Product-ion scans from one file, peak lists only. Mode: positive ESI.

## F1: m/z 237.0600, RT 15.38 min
**major (15-100%)** 165.070	193.065	209.060
**minor (0-15%)** 166.074	181.065	194.069	219.211

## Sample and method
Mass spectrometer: LTQ Orbitrap
Run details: extract: 75% methanol with 0.1% formic acid; material: polyphenol standard compound; run type: standard
Dataset: MSn study of polyphenol standards
